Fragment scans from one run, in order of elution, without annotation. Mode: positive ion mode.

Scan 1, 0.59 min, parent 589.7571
mz height
86.094 9.5
91.040 30.1
138.054 100.0
144.071 11.8
145.049 9.5
151.058 8.5
168.063 39.9
183.116 8.5
186.074 12.4
187.137 16.3
204.084 41.8
215.133 9.1
216.103 8.5
217.077 14.1
226.123 13.4
234.110 19.3
250.067 9.1
360.758 9.8
366.138 82.4
368.146 10.5
374.900 9.1
379.059 9.1
419.929 9.8
420.021 10.8
428.037 10.8
448.201 9.8
448.232 38.2
449.178 10.1
449.262 9.8
464.826 8.8
474.110 9.5
500.134 9.1
502.214 9.5
504.075 9.8
527.112 8.8
552.415 12.4

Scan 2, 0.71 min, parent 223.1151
mz height
107.051 3.1
117.058 2.6
118.065 2.0
119.021 2.1
119.050 3.3
119.074 10.0
120.083 3.1
124.935 2.6
129.065 2.3
143.068 2.3
158.020 2.1
158.095 17.3
176.107 100.0
177.114 9.4

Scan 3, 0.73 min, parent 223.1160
mz height
117.061 2.4
118.066 3.2
119.073 11.5
120.076 2.3
131.050 2.9
132.079 2.7
137.972 2.1
158.096 14.7
159.098 2.7
176.107 100.0
177.111 11.7
223.112 3.5

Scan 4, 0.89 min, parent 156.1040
mz height
97.060 5.1
106.992 14.8
112.076 5.7
133.982 8.0
134.960 8.2
136.929 6.2
136.989 7.4
141.056 7.1
156.102 100.0

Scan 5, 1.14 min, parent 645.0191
mz height
139.999 22.2
204.085 18.2
214.924 21.2
279.130 17.2
293.965 26.3
295.106 17.2
296.161 27.3
322.906 28.3
332.169 19.2
342.234 21.2
350.106 17.2
387.320 37.4
388.888 18.2
412.964 26.3
416.110 19.2
438.312 23.2
445.092 17.2
469.669 18.2
478.664 16.2
498.340 22.2
498.854 22.2
502.008 22.2
521.117 20.2
526.739 32.3
543.497 33.3
557.231 26.3
572.375 33.3
574.095 18.2
581.977 19.2
588.676 42.4
645.016 100.0

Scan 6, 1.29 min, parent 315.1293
mz height
103.039 5.9
105.004 5.9
105.026 4.3
112.039 4.8
116.059 4.8
133.064 3.9
140.074 4.1
149.060 100.0
150.066 13.0
154.000 5.5
167.165 6.8
180.902 6.2
201.007 4.6
203.058 4.8
206.054 4.3
208.120 4.6
214.917 4.3
215.016 5.7
215.138 4.3
221.090 6.2
248.050 5.7
249.034 5.9
255.087 3.9
265.061 5.0
270.959 10.5
275.056 11.4
278.087 8.9
278.861 6.2
290.142 4.1
291.028 5.3
293.049 5.7
294.349 7.1
299.270 4.8
309.189 6.6
313.194 4.1

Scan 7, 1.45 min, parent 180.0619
mz height
84.957 6.0
104.997 8.2
105.034 100.0
109.074 15.7
123.045 8.6
123.089 9.4
145.029 7.9
145.997 13.9
153.013 7.5
155.982 8.2
162.053 6.7
174.987 7.9
177.978 10.5

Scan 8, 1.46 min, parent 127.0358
mz height
81.031 7.2
84.959 45.8
86.016 11.4
102.970 21.0
109.028 15.8
127.039 100.0

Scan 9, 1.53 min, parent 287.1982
mz height
95.081 10.2
109.101 6.3
113.058 6.9
115.060 5.0
124.114 6.3
136.930 5.0
142.121 100.0
143.130 22.0
150.930 5.5
165.030 5.2
173.124 4.4
181.087 5.5
202.118 6.1
205.007 8.8
208.863 5.0
213.998 7.2
223.015 5.8
228.137 5.5
229.100 5.0
230.948 6.6
234.949 6.6
235.023 7.7
242.027 5.5
243.029 5.2
243.108 5.2
262.951 7.2
264.944 5.2
279.715 5.5
280.931 6.3
280.994 4.7
281.905 8.8
285.178 9.1
285.245 5.0
287.200 59.5

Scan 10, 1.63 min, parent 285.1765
mz height
86.062 4.8
100.069 4.3
103.073 7.8
124.112 4.5
141.969 6.2
142.122 100.0
142.946 4.0
143.129 18.3
179.965 3.8
186.106 4.8
187.009 6.2
200.034 5.7
203.029 15.2
204.974 5.0
208.917 5.9
229.170 6.9
231.212 9.0
239.088 5.0
241.027 5.7
245.110 5.0
247.236 5.2
263.907 4.3
272.134 6.7
272.956 5.0
285.178 47.8

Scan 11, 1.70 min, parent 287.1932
mz height
116.072 5.6
142.122 100.0
143.124 23.3
162.987 6.7
190.854 4.8
204.162 5.9
211.950 7.8
212.135 8.4
217.110 9.8
227.053 4.8
228.895 6.7
244.048 5.9
267.152 5.6
271.069 5.3
285.167 5.6
287.196 22.4

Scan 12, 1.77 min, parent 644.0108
mz height
75.042 3.5
161.005 6.3
168.063 4.6
213.122 3.9
268.001 5.7
274.158 4.4
281.071 5.0
325.123 8.1
335.380 7.4
336.957 3.5
365.243 3.5
366.970 3.9
404.676 5.2
415.857 4.8
419.413 5.2
444.692 5.0
445.428 4.1
455.703 4.8
462.270 8.7
463.939 4.4
466.941 7.0
472.900 3.7
488.183 4.6
490.047 4.4
490.180 6.5
501.908 4.6
541.205 4.1
566.448 4.8
579.181 4.6
593.863 4.8
615.920 3.9
622.026 4.1
626.022 3.7
641.366 4.1
642.312 4.4
644.009 100.0

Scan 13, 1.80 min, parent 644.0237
mz height
138.058 52.6
202.114 47.4
203.813 73.7
206.114 50.0
219.034 63.1
232.159 63.1
255.042 63.1
299.941 60.5
324.989 50.0
325.964 73.7
337.105 47.4
339.233 84.2
342.756 55.2
366.139 50.0
368.918 68.4
373.940 52.6
391.316 50.0
409.913 65.8
416.051 60.5
429.188 78.9
433.186 84.2
436.009 89.4
436.364 63.1
439.925 68.4
444.528 63.1
471.172 50.0
482.371 81.6
493.267 100.0
510.824 78.9
515.977 97.4
539.187 73.7
553.173 63.1
583.435 55.2
584.946 57.9
586.979 86.9
613.444 68.4

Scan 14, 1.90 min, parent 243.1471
mz height
105.070 17.8
119.049 5.0
140.979 4.2
157.025 5.0
174.046 6.0
185.042 6.5
189.057 4.4
196.912 5.5
213.070 6.3
226.216 6.5
233.152 5.2
243.149 100.0

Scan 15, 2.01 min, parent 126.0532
mz height
79.076 12.9
84.960 100.0
102.976 12.2
108.044 19.6
120.023 12.2
126.054 31.0

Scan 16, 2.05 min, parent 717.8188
mz height
91.040 3.3
96.043 2.8
119.087 3.2
126.053 11.2
138.055 61.8
139.057 9.1
144.063 9.1
168.065 30.7
169.135 7.0
186.076 13.5
197.129 5.8
204.088 61.5
205.095 2.7
226.117 4.3
227.101 5.8
230.115 8.7
233.133 3.2
261.121 6.7
315.203 4.8
345.181 2.6
360.197 7.3
366.139 100.0
367.145 13.0
426.233 4.1
444.255 2.9
461.232 4.5
520.264 3.0
555.767 7.2
556.776 2.7
589.295 10.5
590.302 4.6
636.808 3.6
637.303 2.8
704.360 15.7
705.364 5.5
717.817 4.5

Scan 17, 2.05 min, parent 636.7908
mz height
84.044 7.1
126.054 36.1
136.073 5.4
138.054 10.7
140.063 4.8
144.067 11.3
168.065 22.0
186.075 30.1
197.125 4.8
204.086 100.0
205.093 13.3
224.066 4.7
227.103 11.7
244.975 4.7
254.150 6.2
261.125 5.9
298.172 5.3
299.057 4.7
299.183 5.1
312.169 4.4
345.169 4.8
345.371 4.7
360.187 7.7
377.194 5.0
386.416 5.1
397.149 4.7
443.231 6.6
451.427 4.8
454.230 4.4
459.727 4.8
525.512 4.8
527.449 6.0
562.321 8.9
569.218 5.3
571.295 5.6
589.312 8.4

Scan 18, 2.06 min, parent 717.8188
mz height
91.039 4.4
109.028 3.7
126.056 11.4
127.058 4.4
138.055 56.6
140.068 3.4
144.067 8.6
168.065 57.9
169.067 7.4
186.076 15.6
187.080 5.2
204.086 66.0
205.100 5.7
207.111 3.6
226.116 4.9
227.108 3.9
230.114 7.8
233.130 3.8
261.119 5.9
342.182 5.3
360.196 3.5
366.101 4.3
366.141 100.0
367.145 14.4
368.145 4.3
478.275 5.4
568.635 4.4
571.295 3.8
572.290 3.5
589.293 7.8
590.297 4.4
622.032 3.7
637.799 3.7
704.363 18.5
705.361 8.1
717.824 7.9

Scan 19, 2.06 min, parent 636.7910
mz height
84.043 7.3
126.055 39.7
136.078 6.9
138.055 35.8
139.052 6.9
168.064 27.4
169.139 7.7
186.080 13.7
187.080 8.1
204.087 100.0
205.090 9.8
230.118 13.9
233.125 5.8
280.171 9.4
298.181 7.3
299.204 5.8
339.944 6.0
353.065 6.7
386.942 6.2
395.465 6.9
418.766 6.4
424.933 7.5
426.235 13.7
427.202 8.7
432.874 10.0
453.053 7.7
461.064 10.2
461.258 6.4
474.133 7.7
478.271 9.1
481.064 7.7
503.672 6.9
547.376 7.3
607.833 6.0
609.235 7.5
629.295 6.7

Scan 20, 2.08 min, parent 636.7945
mz height
96.043 7.2
126.055 22.7
127.040 7.0
136.036 6.3
138.053 18.9
139.060 8.2
144.073 10.5
168.060 16.6
186.077 24.1
187.082 10.0
191.015 5.6
192.098 6.5
197.051 6.5
204.088 100.0
205.091 5.6
235.116 7.9
242.035 5.6
245.123 6.1
254.907 5.6
254.936 5.8
274.092 7.5
280.163 7.0
321.165 7.9
366.146 7.9
407.170 8.9
432.020 5.8
461.249 8.9
469.189 9.1
472.517 6.8
496.273 10.7
511.239 7.9
512.459 6.5
522.852 8.2
556.266 5.8
562.081 7.2
633.232 6.5

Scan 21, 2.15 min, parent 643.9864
mz height
84.961 89.2
138.038 51.3
168.061 64.8
168.121 48.6
170.101 59.4
185.946 56.8
228.108 54.0
236.178 64.8
325.094 64.8
350.069 100.0
354.934 70.3
356.003 62.2
378.310 75.7
405.018 86.5
415.908 54.0
424.874 64.8
433.962 62.2
464.921 54.0
475.903 73.0
485.139 70.3
493.457 64.8
494.928 70.3
518.090 70.3
518.594 73.0
528.613 59.4
532.013 70.3
535.481 100.0
550.870 91.9
596.585 59.4
600.104 51.3
601.124 56.8
601.999 62.2
617.989 70.3
637.324 67.6
640.994 64.8
642.400 54.0

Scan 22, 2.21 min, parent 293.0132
mz height
82.051 6.0
86.096 12.2
136.081 7.7
137.001 6.2
137.060 5.4
139.036 6.0
148.062 6.0
176.939 7.7
191.020 5.1
197.049 7.7
205.041 9.2
211.073 6.2
215.137 8.3
222.082 7.7
243.989 8.6
248.175 7.1
249.056 7.4
250.006 6.8
256.977 6.8
273.002 9.2
276.136 7.7
277.229 6.5
285.199 10.1
291.110 5.4
293.011 100.0

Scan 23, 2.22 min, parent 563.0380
mz height
116.020 3.7
116.071 6.2
140.072 3.9
182.990 3.7
213.126 4.5
216.139 3.7
217.135 4.9
227.150 6.4
271.037 16.1
281.134 5.2
283.898 5.4
293.012 100.0
294.013 11.6
294.045 7.7
295.008 11.0
296.001 5.1
311.023 7.7
313.016 5.2
321.999 6.7
326.993 5.1
344.981 3.7
363.009 5.1
370.106 4.9
372.193 4.9
399.068 3.7
425.957 4.5
429.158 4.3
460.965 4.7
467.531 6.4
477.099 4.1
481.225 4.9
530.142 5.8
535.928 3.9
541.204 3.9
555.823 6.4
559.518 4.5

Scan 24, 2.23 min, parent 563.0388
mz height
168.052 2.7
197.047 2.6
215.107 3.2
232.009 3.7
258.000 3.1
271.031 8.3
293.013 100.0
294.018 16.7
295.007 10.4
311.014 4.9
312.033 3.1
342.997 3.1
345.006 4.1
355.130 2.7
356.654 3.0
368.004 3.2
383.043 2.9
397.343 3.3
412.980 2.7
413.004 3.7
425.020 3.4
428.847 2.5
439.117 3.7
440.074 4.6
445.176 3.6
445.221 2.7
473.448 4.0
480.185 2.6
484.108 4.5
503.373 3.1
504.233 4.1
515.138 3.7
527.171 3.6
538.439 4.2
548.016 2.5
560.803 2.9

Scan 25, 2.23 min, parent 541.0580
mz height
132.109 3.7
140.061 3.8
156.012 61.7
157.007 3.1
158.007 4.5
162.092 3.4
197.043 4.1
209.982 5.1
235.122 4.3
263.049 4.3
270.967 3.5
271.034 100.0
272.000 7.9
272.038 12.9
273.026 17.0
293.013 3.3
344.986 4.0
345.960 3.5
363.008 4.7
366.135 3.4
404.964 4.5
428.180 3.7
441.075 3.4
449.255 3.3
454.973 3.7
459.058 4.5
464.174 4.0
465.498 4.3
476.117 3.3
476.235 3.5
481.022 3.7
519.338 6.8
525.990 4.0
526.135 3.5
530.697 3.3
538.278 6.7

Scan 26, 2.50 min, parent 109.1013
mz height
87.004 31.1
96.513 6.9
98.513 13.7
105.015 11.0
109.103 100.0

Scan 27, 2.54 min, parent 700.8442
mz height
126.053 22.0
127.039 8.4
138.053 49.6
139.056 13.0
143.056 9.0
144.069 16.5
168.064 50.7
169.082 9.9
171.111 11.9
186.072 16.8
199.106 16.2
199.182 28.4
204.088 98.2
215.140 15.4
217.137 8.1
246.148 10.1
304.959 8.1
306.824 9.6
312.197 11.0
355.911 11.0
366.140 100.0
367.139 8.1
385.022 9.0
422.508 7.8
425.273 11.9
444.245 71.3
475.906 8.4
517.296 9.6
522.268 10.1
538.960 10.1
585.021 8.1
606.809 9.3
617.801 11.0
620.307 13.6
644.013 24.4
670.421 25.5

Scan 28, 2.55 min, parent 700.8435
mz height
126.058 7.5
133.060 6.3
138.055 67.4
139.054 6.3
140.068 6.1
144.062 6.3
168.064 46.5
181.097 8.2
186.079 9.6
187.076 9.4
187.152 13.1
199.116 7.6
199.180 6.9
204.087 59.0
215.138 11.4
227.173 9.6
299.840 6.3
312.194 8.8
366.137 100.0
367.152 16.1
444.249 20.6
445.245 9.4
481.585 6.3
488.399 9.4
507.239 6.7
538.790 8.6
546.573 9.0
548.990 6.3
582.174 6.5
636.736 6.9
644.019 34.5
660.445 6.9
670.421 15.1
671.427 15.1
684.898 6.3
699.325 7.5

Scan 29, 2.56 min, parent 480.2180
mz height
75.046 50.0
84.082 52.0
86.030 50.0
98.063 64.0
103.008 62.0
110.058 48.0
111.094 46.0
118.067 48.0
120.012 52.0
120.077 50.0
138.056 100.0
171.081 44.0
180.140 46.0
201.155 48.0
227.154 66.0
227.184 90.0
229.092 42.0
259.058 42.0
275.186 44.0
286.970 48.0
305.159 54.0
306.109 56.0
311.776 60.0
336.186 52.0
336.367 68.0
337.070 48.0
338.212 70.0
346.030 50.0
380.080 52.0
383.248 42.0
396.838 52.0
400.192 42.0
409.503 52.0
441.152 48.0
477.097 62.0
477.317 42.0

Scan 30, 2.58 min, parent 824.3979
mz height
75.047 12.8
126.054 29.1
138.054 72.8
144.065 45.6
162.074 10.0
168.065 39.7
171.113 19.7
181.099 29.4
186.075 21.3
187.077 17.2
199.180 20.0
200.054 15.9
204.085 90.0
204.112 11.9
234.111 12.5
294.184 18.8
312.198 13.4
314.089 12.5
329.144 11.2
366.138 100.0
367.161 15.3
433.992 10.0
463.718 10.3
512.160 10.0
512.197 14.4
513.213 11.2
520.343 29.4
527.277 12.8
529.286 22.5
545.294 56.5
546.294 18.1
589.324 12.8
589.350 12.2
670.828 15.6
743.869 13.4
771.463 43.8

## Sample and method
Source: Homo sapiens
Mass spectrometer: impact
Preparation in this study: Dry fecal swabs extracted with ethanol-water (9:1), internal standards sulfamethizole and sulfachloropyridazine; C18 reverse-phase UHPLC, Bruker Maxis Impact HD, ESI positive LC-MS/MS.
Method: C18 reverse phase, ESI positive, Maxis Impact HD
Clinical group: healthy
Material: feces
Time: day 0
Extract: ethanol-water (9:1)
Title: Malawi Legume Study
